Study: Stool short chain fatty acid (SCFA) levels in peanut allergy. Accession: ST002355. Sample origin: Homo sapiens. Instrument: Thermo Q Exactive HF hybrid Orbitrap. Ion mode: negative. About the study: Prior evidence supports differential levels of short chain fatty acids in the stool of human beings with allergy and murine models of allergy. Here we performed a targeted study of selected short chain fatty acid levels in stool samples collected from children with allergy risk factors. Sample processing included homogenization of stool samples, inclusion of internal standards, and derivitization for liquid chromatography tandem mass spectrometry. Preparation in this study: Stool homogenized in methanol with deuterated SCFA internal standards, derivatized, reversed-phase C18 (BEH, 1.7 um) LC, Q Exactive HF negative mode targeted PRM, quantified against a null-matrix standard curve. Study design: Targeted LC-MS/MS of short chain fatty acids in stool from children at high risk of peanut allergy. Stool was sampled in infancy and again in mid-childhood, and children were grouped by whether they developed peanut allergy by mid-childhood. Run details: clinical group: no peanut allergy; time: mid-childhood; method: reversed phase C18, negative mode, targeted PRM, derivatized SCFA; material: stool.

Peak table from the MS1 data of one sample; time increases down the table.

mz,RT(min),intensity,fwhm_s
207.984,9.01,6.7e3,15
287.012,9.01,6.2e3,4
409.051,9.01,5.5e3,2
154.918,9.03,5.7e3,2
377.024,9.03,6.6e3,11
477.038,9.03,6.3e3,3
261.017,9.03,2.0e4,24
333.898,9.03,7.2e3,5
229.994,9.04,1.2e4,21
242.875,9.04,6.8e3,3
197.075,9.04,6.5e3,3
382.999,9.04,6.3e3,2
299.053,9.04,6.0e3,2
337.187,9.04,1.0e4,5
317.830,9.04,8.2e3,10
275.906,9.04,6.8e3,4
425.026,9.05,6.8e3,5
184.895,9.05,6.0e3,3
347.244,9.05,2.5e4,3
274.993,9.05,6.0e3,6
187.873,9.06,8.4e3,6
253.030,9.06,7.7e3,10
190.993,9.07,2.7e4,27
442.148,9.07,1.6e4,3
374.990,9.07,7.0e3,5
192.890,9.07,6.3e3,3
185.006,9.07,7.0e3,4
249.019,9.07,6.9e3,8
307.875,9.07,5.8e3,2
429.860,9.07,5.6e3,2
286.976,9.07,7.8e3,5
208.072,9.07,7.1e3,6
283.947,9.07,7.1e3,11
249.964,9.07,6.8e3,2
363.043,9.08,8.5e3,2
220.984,9.08,7.0e3,5
309.857,9.08,1.4e4,62
159.981,9.08,9.2e3,11
299.027,9.08,7.6e3,2
229.901,9.08,7.0e3,4
222.911,9.08,6.3e3,3
409.051,9.08,5.8e3,3
253.108,9.09,2.5e4,9
181.010,9.09,7.7e3,4
218.853,9.09,7.1e3,4
164.996,9.09,8.7e3,1
234.158,9.09,8.0e3,2
345.032,9.09,7.2e3,2
327.047,9.09,6.9e3,2
259.934,9.09,6.3e3,5
228.908,9.09,6.0e3,1
332.998,9.10,1.5e4,27
263.015,9.10,7.1e3,2
324.017,9.10,6.8e3,5
314.874,9.10,5.7e3,4
208.984,9.10,1.9e4,30
283.134,9.10,8.7e3,2
405.001,9.10,7.5e3,8
207.025,9.10,6.9e3,5
281.137,9.11,2.5e4,3
235.861,9.11,2.2e4,16
495.029,9.11,7.6e3,14
269.026,9.11,7.3e3,6
403.879,9.11,7.1e3,17
230.909,9.11,6.4e3,4
183.007,9.11,6.1e3,5
308.157,9.11,1.6e4,3
176.951,9.11,9.2e3,23
207.877,9.11,6.3e3,4
291.166,9.11,6.1e3,2
174.998,9.11,1.1e4,9
294.999,9.11,1.0e4,15
299.032,9.11,7.4e3,11
221.903,9.11,7.1e3,17
227.011,9.11,6.8e3,7
162.998,9.11,5.9e3,4
429.860,9.12,6.7e3,2
222.088,9.12,6.6e3,5
243.148,9.12,7.7e3,2
195.005,9.12,7.2e3,3
466.997,9.12,7.1e3,2
382.999,9.12,6.5e3,3
200.919,9.12,6.3e3,5
212.998,9.13,8.7e3,37
195.006,9.13,7.8e3,3
253.030,9.13,7.0e3,2
248.080,9.13,8.0e3,3
249.016,9.13,7.3e3,15
286.912,9.13,7.1e3,9
158.892,9.13,6.0e3,2
352.872,9.14,6.1e3,1
443.016,9.14,5.8e3,5
425.026,9.14,7.8e3,5
180.899,9.14,6.8e3,3
208.072,9.14,6.1e3,2
263.012,9.15,1.6e4,7
415.138,9.15,7.9e3,1
171.066,9.15,7.9e3,1
333.938,9.15,7.0e3,9
443.096,9.15,1.3e4,2
395.015,9.15,8.9e3,8
256.846,9.15,9.8e3,39
250.995,9.16,2.5e4,42
274.993,9.16,8.4e3,7
349.030,9.16,7.5e3,8
237.101,9.17,1.5e4,3
334.993,9.17,1.1e4,2
335.054,9.17,6.7e3,6
282.110,9.17,1.4e4,3
265.031,9.17,1.1e4,59
174.998,9.17,1.0e4,5
295.041,9.17,7.4e3,2
333.098,9.18,8.7e3,1
365.004,9.18,7.1e3,6
224.921,9.18,6.8e3,2
380.999,9.18,8.4e3,9
164.996,9.18,6.4e3,4
151.039,9.19,2.2e4,12
267.026,9.19,9.7e3,49
259.934,9.19,6.8e3,4
279.026,9.19,6.2e3,2
236.759,9.19,1.3e4,2
386.990,9.19,1.2e4,17
228.903,9.19,1.0e4,59
310.996,9.19,9.8e3,27
379.004,9.19,9.4e3,45
385.031,9.19,1.0e4,22
374.990,9.19,9.9e3,2
219.950,9.19,9.4e3,3
193.926,9.19,8.9e3,59
332.998,9.20,2.2e4,2
266.990,9.20,1.1e4,16
443.866,9.20,1.0e4,4
297.017,9.20,9.1e3,21
181.009,9.20,8.7e3,2
375.029,9.20,8.1e3,2
216.993,9.21,1.9e4,30
237.015,9.21,1.8e4,4
445.032,9.21,1.8e4,4
417.001,9.21,1.8e4,8
289.008,9.21,1.7e4,11
326.188,9.21,1.6e4,46
166.014,9.21,1.4e4,25
308.916,9.21,1.4e4,6
174.914,9.21,9.9e3,10
481.013,9.21,1.4e4,9
344.979,9.22,2.7e4,12
234.912,9.22,2.1e4,2
299.919,9.22,2.0e4,16
152.996,9.22,1.6e4,24
418.997,9.22,1.4e4,3
243.007,9.22,2.5e4,2
309.154,9.22,2.4e4,4
455.172,9.22,2.2e4,3
297.037,9.22,2.2e4,6
333.090,9.22,1.8e4,3
248.999,9.23,2.7e4,5
354.078,9.23,2.6e4,5
235.020,9.23,2.4e4,10
353.088,9.23,2.4e4,4
223.902,9.23,2.1e4,6
254.989,9.23,2.0e4,6
218.988,9.23,2.0e4,47
219.008,9.23,1.9e4,5
310.996,9.23,1.6e4,9
368.890,9.23,1.3e4,6
389.077,9.24,2.4e4,4
382.052,9.24,2.4e4,3
384.994,9.24,2.2e4,9
321.176,9.24,2.1e4,4
457.065,9.24,2.0e4,3
292.987,9.24,2.0e4,15
180.923,9.24,2.0e4,5
321.038,9.24,1.9e4,6
405.176,9.24,1.8e4,3
339.053,9.24,1.7e4,4
162.019,9.24,1.6e4,17
327.085,9.24,1.4e4,3
369.019,9.25,2.6e4,6
252.990,9.25,2.5e4,17
190.993,9.25,2.3e4,5
285.001,9.25,2.1e4,7
181.976,9.25,2.1e4,14
427.041,9.25,1.8e4,5
403.021,9.25,1.7e4,6
219.045,9.26,2.4e4,44
469.188,9.26,2.0e4,3
367.040,9.26,1.6e4,7
163.940,9.26,1.4e4,6
348.993,9.26,2.1e4,15
361.013,9.26,1.9e4,3
187.888,9.26,1.6e4,4
173.022,9.26,1.4e4,6
199.899,9.27,2.0e4,10
207.005,9.27,1.4e4,2
310.163,9.27,1.2e4,2
235.990,9.27,2.6e4,14
170.987,9.27,2.1e4,10
196.921,9.27,1.8e4,14
299.919,9.27,1.3e4,13
230.988,9.28,2.0e4,10
446.906,9.28,1.8e4,3
176.951,9.28,1.3e4,5
287.012,9.28,1.3e4,2
181.009,9.28,9.5e3,4
264.935,9.28,1.4e4,12
212.910,9.28,1.3e4,12
195.005,9.28,1.1e4,6
257.002,9.28,1.0e4,9
199.804,9.28,1.4e4,11
190.947,9.28,1.2e4,3
219.950,9.28,1.2e4,10
257.025,9.28,1.1e4,11
308.916,9.28,1.0e4,12
174.926,9.28,9.4e3,11
216.937,9.28,8.6e3,4
307.875,9.28,7.0e3,6
253.955,9.29,1.9e4,13
298.996,9.29,1.6e4,12
165.894,9.29,1.4e4,11
189.921,9.29,1.3e4,13
302.899,9.29,1.0e4,6
377.044,9.29,9.9e3,3
166.907,9.29,9.8e3,3
245.005,9.29,9.3e3,9
302.991,9.29,8.5e3,2
235.003,9.29,7.9e3,3
241.882,9.29,1.9e4,13
242.990,9.29,1.6e4,12
261.000,9.29,9.1e3,6
196.984,9.29,8.5e3,9
334.993,9.30,1.2e4,2
403.879,9.30,8.0e3,8
329.007,9.30,7.7e3,8
204.989,9.30,8.5e3,5
322.997,9.30,8.5e3,10
349.032,9.30,7.8e3,4
465.018,9.30,6.4e3,7
282.110,9.31,2.2e4,4
273.918,9.31,1.2e4,12
379.004,9.31,9.8e3,12
171.830,9.31,2.5e4,2
237.101,9.31,1.8e4,3
495.029,9.31,1.1e4,9
262.851,9.31,1.1e4,11
198.922,9.31,1.0e4,10
304.914,9.31,1.0e4,3
162.838,9.31,6.7e3,10
332.995,9.31,1.2e4,3
180.899,9.31,7.4e3,3
164.996,9.31,6.2e3,2
305.003,9.32,8.1e3,1
429.037,9.32,7.0e3,2
203.844,9.32,9.8e3,9
471.242,9.32,9.7e3,2
243.006,9.33,2.2e4,12
307.891,9.33,6.8e3,3
267.848,9.34,1.6e4,12
346.997,9.34,8.5e3,10
198.999,9.34,1.1e4,11
174.998,9.34,9.8e3,4
315.833,9.34,9.6e3,10
219.845,9.34,8.4e3,4
286.976,9.34,8.1e3,6
310.002,9.34,6.3e3,1
207.102,9.35,2.0e4,6
409.051,9.35,7.5e3,6
215.930,9.35,2.4e4,3
217.928,9.35,2.4e4,3
376.986,9.35,1.4e4,9
247.924,9.35,7.2e3,4
150.946,9.35,6.9e3,2
180.991,9.35,6.4e3,2
338.989,9.36,2.1e4,17
299.016,9.36,1.5e4,12
170.987,9.36,1.4e4,8
309.857,9.36,1.3e4,11
250.145,9.36,6.2e3,1
228.963,9.36,6.1e3,2
235.862,9.36,2.1e4,6
199.007,9.36,1.4e4,12
174.914,9.36,8.4e3,2
396.994,9.36,6.5e3,3
193.932,9.37,1.0e4,12
317.830,9.37,7.7e3,6
277.011,9.37,7.3e3,5
294.010,9.37,7.0e3,3
195.810,9.37,2.2e4,12
304.915,9.37,1.1e4,5
228.908,9.37,7.2e3,6
449.016,9.38,1.4e4,3
466.997,9.38,7.7e3,2
249.019,9.38,6.4e3,4
399.067,9.38,2.7e4,3
332.077,9.38,1.7e4,3
339.028,9.38,1.5e4,13
445.073,9.38,1.4e4,3
248.080,9.38,9.8e3,8
442.894,9.38,9.6e3,11
216.937,9.38,6.9e3,3
476.002,9.38,6.8e3,1
293.885,9.39,1.4e4,11
247.020,9.39,1.3e4,11
166.926,9.39,1.0e4,11
272.899,9.39,9.7e3,10
305.003,9.39,8.4e3,4
185.006,9.39,7.7e3,4
166.907,9.39,7.4e3,8
181.009,9.39,6.7e3,3
464.955,9.39,6.5e3,2
240.929,9.39,1.1e4,10
232.932,9.39,1.1e4,12
375.878,9.39,7.8e3,3
213.104,9.39,7.0e3,4
292.011,9.40,6.9e3,2
257.022,9.40,6.5e3,2
207.984,9.40,6.4e3,1
429.000,9.40,6.3e3,3
164.928,9.40,9.5e3,1
350.988,9.40,8.9e3,8
235.003,9.40,6.7e3,6
247.924,9.41,9.5e3,4
383.035,9.41,9.1e3,5
283.947,9.41,8.5e3,2
235.861,9.41,1.9e4,5
437.024,9.41,6.7e3,2
174.997,9.42,7.9e3,4
218.853,9.42,7.0e3,1
349.029,9.42,7.0e3,2
261.892,9.42,6.5e3,3
265.890,9.42,9.9e3,10
357.018,9.42,6.8e3,2
172.829,9.42,6.8e3,3
228.963,9.42,5.6e3,2
306.982,9.43,1.3e4,12
463.078,9.43,1.0e4,1
314.874,9.43,6.4e3,3
495.088,9.43,6.2e3,2
173.828,9.43,1.7e4,10
170.832,9.43,1.5e4,11
421.012,9.43,9.3e3,9
417.017,9.43,7.7e3,4
302.899,9.43,7.1e3,2
408.992,9.44,9.5e3,11
174.998,9.44,9.1e3,3
291.166,9.44,8.8e3,1
379.156,9.44,7.9e3,2
261.000,9.44,6.4e3,3
236.759,9.44,1.2e4,6
194.905,9.44,8.4e3,8
333.038,9.45,1.2e4,11
362.876,9.45,1.1e4,12
299.032,9.45,8.5e3,11
333.054,9.45,7.8e3,7
234.912,9.45,8.5e3,10
160.935,9.46,1.6e4,13
283.057,9.46,1.1e4,12
451.003,9.46,1.1e4,1
439.004,9.46,9.9e3,3
459.048,9.46,6.7e3,4
227.011,9.46,6.5e3,4
227.129,9.47,1.1e4,3
285.017,9.47,2.4e4,9
255.006,9.47,1.9e4,12
156.894,9.47,1.8e4,2
396.891,9.47,1.7e4,2
294.998,9.47,1.7e4,10
361.873,9.47,1.4e4,12
447.028,9.47,1.1e4,8
196.946,9.47,9.4e3,12
185.915,9.47,2.1e4,77
401.042,9.47,1.4e4,5
347.013,9.47,1.2e4,10
363.009,9.48,2.6e4,2
355.004,9.48,1.9e4,10
349.049,9.48,1.9e4,3
449.135,9.48,1.5e4,4
286.126,9.49,2.3e4,3
235.991,9.49,2.0e4,13
313.032,9.49,2.0e4,6
187.018,9.49,1.9e4,5
300.902,9.49,1.9e4,4
170.987,9.49,1.8e4,4
152.046,9.49,2.2e4,4
196.117,9.49,2.1e4,4
445.032,9.49,1.8e4,8
319.049,9.49,1.8e4,4
395.035,9.49,1.8e4,4
382.050,9.49,1.7e4,4
185.002,9.49,1.5e4,21
267.006,9.50,2.3e4,6
495.157,9.50,2.1e4,3
359.998,9.50,1.5e4,7
442.004,9.51,2.7e4,3
476.234,9.51,2.7e4,2
379.040,9.51,1.8e4,4
426.117,9.51,1.6e4,3
168.991,9.51,1.2e4,10
180.923,9.52,2.2e4,7
219.008,9.52,1.7e4,4
